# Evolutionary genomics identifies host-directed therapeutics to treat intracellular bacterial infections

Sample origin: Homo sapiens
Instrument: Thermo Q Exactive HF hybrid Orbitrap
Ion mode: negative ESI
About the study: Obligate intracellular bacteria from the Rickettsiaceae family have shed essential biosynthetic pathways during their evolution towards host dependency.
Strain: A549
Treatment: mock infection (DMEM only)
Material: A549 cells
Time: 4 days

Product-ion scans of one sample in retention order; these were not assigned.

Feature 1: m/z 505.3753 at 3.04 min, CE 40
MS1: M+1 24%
    59.0125   100
    301.7901   21
    161.2334   10
    423.2584   8
    113.6968   8
    265.3931   8
    80.3010   8
    78.1345   8
    156.5400   7
    69.2804   7

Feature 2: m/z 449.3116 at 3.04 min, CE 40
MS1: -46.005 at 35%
    301.7921   100
    61.9870   59
    333.8545   51
    214.0462   44

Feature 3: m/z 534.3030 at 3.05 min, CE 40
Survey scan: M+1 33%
    312.2910   100
    301.7994   8
    109.9132   7
    95.8591   7
    125.8772   7

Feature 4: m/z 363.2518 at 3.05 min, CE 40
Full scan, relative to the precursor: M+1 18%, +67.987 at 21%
    281.2487   100
    363.2507   24
    59.0126   15
    301.7777   5

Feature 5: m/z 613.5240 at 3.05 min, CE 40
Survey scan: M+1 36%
    281.2488   100
    301.7858   4
    225.9959   3
    68.9562   3
    342.2003   3
    199.2256   3

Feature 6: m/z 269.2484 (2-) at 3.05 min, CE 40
    269.2491   100
    59.0127   15
    301.7874   11
    456.8729   9
    337.8010   9
    343.0695   8
    59.5813   8
    157.1179   8
    90.7400   8
    99.8043   7

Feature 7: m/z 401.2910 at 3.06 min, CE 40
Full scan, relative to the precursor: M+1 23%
    301.8089   100
    301.7760   72
    277.1475   58
    164.0524   52
    145.9948   51
    118.0080   51
    83.0698   51
    83.0620   50

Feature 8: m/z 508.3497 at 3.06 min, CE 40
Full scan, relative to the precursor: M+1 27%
    61.9870   100
    301.7973   34
    177.7636   23
    393.4107   22
    85.4713   22
    144.4799   22
    193.4830   21
    52.8745   21
    107.4546   20
    82.2713   20

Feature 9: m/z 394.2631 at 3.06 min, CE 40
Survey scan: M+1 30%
    61.9871   100
    59.0128   13
    301.7788   12
    249.0888   7
    111.8810   7
    82.0857   7
    52.9914   7

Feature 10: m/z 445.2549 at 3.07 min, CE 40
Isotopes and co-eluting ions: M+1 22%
    281.2491   100
    363.2537   98
    59.0127   73
    384.4117   38
    207.1361   36

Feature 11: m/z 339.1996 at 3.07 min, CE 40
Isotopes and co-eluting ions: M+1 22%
    339.1996   100
    183.0113   30
    301.8057   10
    52.9323   5
    143.1859   5

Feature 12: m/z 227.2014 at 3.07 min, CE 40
    227.2015   100
    79.2801   6
    89.3096   6
    219.4784   5

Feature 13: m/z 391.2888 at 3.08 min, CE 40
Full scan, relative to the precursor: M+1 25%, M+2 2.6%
    59.0125   100

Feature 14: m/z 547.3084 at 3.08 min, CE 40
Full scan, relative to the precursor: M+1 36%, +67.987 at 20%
    96.9589   100
    465.3045   100
    547.3058   5
    301.7962   4
    126.8607   3

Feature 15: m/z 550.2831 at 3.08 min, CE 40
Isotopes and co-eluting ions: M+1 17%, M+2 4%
    96.9591   100
    465.3047   61
    550.2822   49
    61.9872   12
    301.8100   8
    301.7732   7
    468.3089   7
    354.9663   4
    135.8239   4
    268.0485   4

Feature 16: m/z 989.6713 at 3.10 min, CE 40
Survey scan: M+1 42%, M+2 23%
    465.3047   100
    96.9589   89
    79.9565   3
    301.7885   3
    140.1764   2

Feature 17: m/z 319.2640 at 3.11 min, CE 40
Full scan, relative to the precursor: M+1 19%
    319.2642   100
    59.0125   2
    301.8006   2
    230.7873   1
    177.8313   1
    126.0567   1
    171.8080   1

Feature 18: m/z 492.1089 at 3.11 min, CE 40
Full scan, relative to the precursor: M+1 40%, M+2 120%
    220.8530   100
    184.8760   68
    456.1322   57
    492.1101   55
    202.8864   47
    301.7755   13
    301.8086   11
    89.9859   8
    381.2112   8
    75.9412   7

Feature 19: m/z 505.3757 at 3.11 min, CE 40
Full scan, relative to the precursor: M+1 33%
    59.0125   100
    301.7798   14
    301.8143   7
    59.7901   7
    52.1730   7
    83.6944   7
    69.7951   6
    65.3264   6
    51.6383   6

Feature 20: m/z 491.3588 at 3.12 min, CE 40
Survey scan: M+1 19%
    242.3600   100
    167.5397   91
    167.0831   88
    55.2129   83
    76.7680   83

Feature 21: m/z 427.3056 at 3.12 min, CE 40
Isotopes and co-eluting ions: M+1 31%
    301.7901   100
    237.8799   47
    153.9468   47
    98.0856   43

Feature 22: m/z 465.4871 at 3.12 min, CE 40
    96.9590   100

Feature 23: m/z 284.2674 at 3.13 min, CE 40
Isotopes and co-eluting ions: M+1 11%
    284.2675   100
    170.1562   2
    53.9989   2

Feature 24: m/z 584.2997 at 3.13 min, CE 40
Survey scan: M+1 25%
    312.2908   100
    116.9946   11
    301.7768   10
    460.2830   6
    301.8106   6
    307.0377   5
    144.9905   5
    68.9157   5
    119.9646   5
    194.8768   4

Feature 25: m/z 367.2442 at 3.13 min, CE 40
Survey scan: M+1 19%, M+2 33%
    301.7845   100
    294.1732   77
    73.0590   75
    145.9283   71
    58.9363   70
    212.1232   69

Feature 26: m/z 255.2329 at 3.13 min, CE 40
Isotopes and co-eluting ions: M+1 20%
    255.2328   100
    63.8067   1

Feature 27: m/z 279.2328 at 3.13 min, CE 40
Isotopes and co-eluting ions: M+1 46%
    279.2327   100
    96.9591   8
    136.9818   6
    111.1280   4

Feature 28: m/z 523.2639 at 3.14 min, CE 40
    96.9589   100
    465.3047   66
    523.2640   39
    301.7919   19
    77.0539   11
    311.9155   11
    390.1208   10

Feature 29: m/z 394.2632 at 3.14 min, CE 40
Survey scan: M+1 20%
    61.9870   100
    301.8001   9
    59.0126   7
    92.0383   6
    71.0647   5
    274.1417   5

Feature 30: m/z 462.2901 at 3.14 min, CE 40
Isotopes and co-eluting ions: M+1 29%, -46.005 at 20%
    462.2849   100
    121.9540   95
    311.2937   56
    301.8084   25
    301.7714   23
    283.8747   13
    88.0984   12
